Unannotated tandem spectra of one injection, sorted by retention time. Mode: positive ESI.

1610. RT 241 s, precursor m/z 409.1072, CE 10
80.1093 38
195.0880 48
258.7552 35
281.8005 100
298.2182 80
351.9990 73
406.7949 35
409.1034 48

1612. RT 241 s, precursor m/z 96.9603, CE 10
52.8326 100
60.6865 71
61.2086 67
62.4821 76
64.2539 76
72.9199 67

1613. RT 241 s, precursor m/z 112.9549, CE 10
74.5658 100

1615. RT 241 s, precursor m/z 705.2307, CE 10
63.0514 29
66.0416 29
101.9288 33
105.8832 29
192.8383 27
252.9994 48
265.9573 52
311.1426 37
587.3932 29
687.1878 29
687.5707 46
701.9408 88
703.1591 38
705.2347 100

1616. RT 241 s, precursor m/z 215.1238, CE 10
55.9821 41
95.0677 43
97.9315 49
113.9403 73
114.0426 38
118.9222 97
129.0231 73
159.1142 100
189.0815 49

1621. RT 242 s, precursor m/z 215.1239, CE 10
56.9991 2
62.9153 2
87.0817 2
118.9191 4
131.0471 3
138.8922 3
215.1238 100

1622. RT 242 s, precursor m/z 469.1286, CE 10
99.9269 23
116.0287 22
220.0787 64
264.8362 27
269.7867 42
317.0850 87
318.0850 25
337.9425 25
355.8145 32
402.9515 23
417.7103 62
453.0732 32
463.3432 22
469.1259 100

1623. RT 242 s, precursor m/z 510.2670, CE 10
86.0955 44
181.0841 66
191.0655 18
252.0981 18
288.1454 40
320.0281 18
353.1597 32
368.8764 55
381.0510 23
422.8443 19
459.9262 47
486.5336 30
510.2610 100

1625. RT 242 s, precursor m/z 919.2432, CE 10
251.8671 7
303.0487 100
304.0532 10
438.6785 3
465.0298 9
465.0984 8
467.1074 3
512.4849 4
757.1902 13
757.2129 10
759.1777 7
859.1863 6
902.2940 5
919.2385 62

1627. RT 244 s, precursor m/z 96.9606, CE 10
71.2280 93
77.7373 100
84.3798 100
92.0468 100
94.9656 93

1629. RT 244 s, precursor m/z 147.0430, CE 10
56.2506 89
68.5111 90
71.5568 84
81.3468 90
121.0268 100
123.1566 84

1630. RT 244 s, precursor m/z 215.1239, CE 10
115.9403 32
119.0513 28
136.9302 40
172.9684 29
175.8921 44
200.1285 31
215.1222 100

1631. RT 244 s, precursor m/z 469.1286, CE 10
118.9870 35
154.9710 100
306.8973 38
363.9241 65
424.4716 35
425.1171 43
438.1989 35
469.1263 58

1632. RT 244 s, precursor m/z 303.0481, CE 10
117.0349 36
123.0255 33
124.9919 36
217.0532 100
259.1085 33
285.0346 67

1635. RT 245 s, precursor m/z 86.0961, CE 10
65.2608 100

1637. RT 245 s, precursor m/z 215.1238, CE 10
80.9573 94
145.8722 94
154.9384 94
190.0880 94
200.0394 100
215.1254 64

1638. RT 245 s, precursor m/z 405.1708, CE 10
62.9981 5
69.0283 8
104.9585 4
127.8905 4
129.9015 7
160.1639 4
267.7101 4
292.9696 6
325.9830 5
345.8805 7
349.9283 5
362.0998 13
393.0242 5
405.1717 100

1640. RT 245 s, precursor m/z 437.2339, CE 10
50.9039 7
99.9493 7
112.9601 7
141.9643 14
166.1655 8
194.0912 8
271.7623 9
275.1233 7
284.8077 23
288.7818 13
331.0795 15
342.3905 7
399.4472 11
437.2329 100

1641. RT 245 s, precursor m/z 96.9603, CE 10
65.6994 82
66.3227 82
67.5119 100
77.6275 82
91.2637 82

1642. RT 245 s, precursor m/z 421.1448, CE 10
79.0404 40
92.1164 40
92.8807 43
94.9893 43
190.2214 43
245.0443 80
309.0888 83
344.0579 51
421.1455 100

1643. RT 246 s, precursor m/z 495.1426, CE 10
78.8838 36
144.0986 100
154.9357 36
177.0545 76
249.0388 71
253.0450 62
328.7827 38
495.1473 81

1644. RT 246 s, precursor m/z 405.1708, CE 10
222.1235 48
223.9736 61
236.2032 26
257.9536 28
303.8347 100

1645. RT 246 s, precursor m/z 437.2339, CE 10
50.0646 28
64.0571 24
77.8912 26
117.0319 69
136.1165 28
193.2385 26
293.0337 28
315.2840 26
345.7160 24
381.0244 64
398.7665 26
437.2346 100

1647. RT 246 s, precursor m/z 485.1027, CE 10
160.0737 7
167.0019 5
177.1623 3
317.0625 3
349.0558 11
353.3072 5
357.2553 4
372.7910 6
408.0255 5
424.1950 4
485.1044 100

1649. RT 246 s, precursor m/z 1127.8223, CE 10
204.9719 36
239.9289 51
371.9012 31
458.4605 29
609.5828 100
635.0689 21
745.8794 28
751.8821 50
919.4246 31
949.8762 21
978.5263 30
1005.3089 30
1027.4918 21
1033.9615 28

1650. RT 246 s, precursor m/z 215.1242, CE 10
75.0044 62
100.8578 100
121.9059 54
136.8825 62
166.8846 54
215.1225 85

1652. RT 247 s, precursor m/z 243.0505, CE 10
70.0451 12
73.9047 49
121.0264 27
151.0459 13
190.9993 100
225.0492 23

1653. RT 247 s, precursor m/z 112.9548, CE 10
55.0865 100
68.2281 93
69.7364 93
72.1285 100
87.5720 93
110.6632 93

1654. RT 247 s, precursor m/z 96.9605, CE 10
73.4436 89
82.6685 100
85.9536 74

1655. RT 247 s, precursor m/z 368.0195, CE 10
77.0382 45
149.9804 43
176.9596 71
192.9581 36
215.9888 100
223.9722 45
227.0581 89
228.2082 59
233.9949 35
265.9856 59
281.0150 34
302.7840 38
316.0963 41
368.0164 90

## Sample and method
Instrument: Waters SYNAPT G2-S
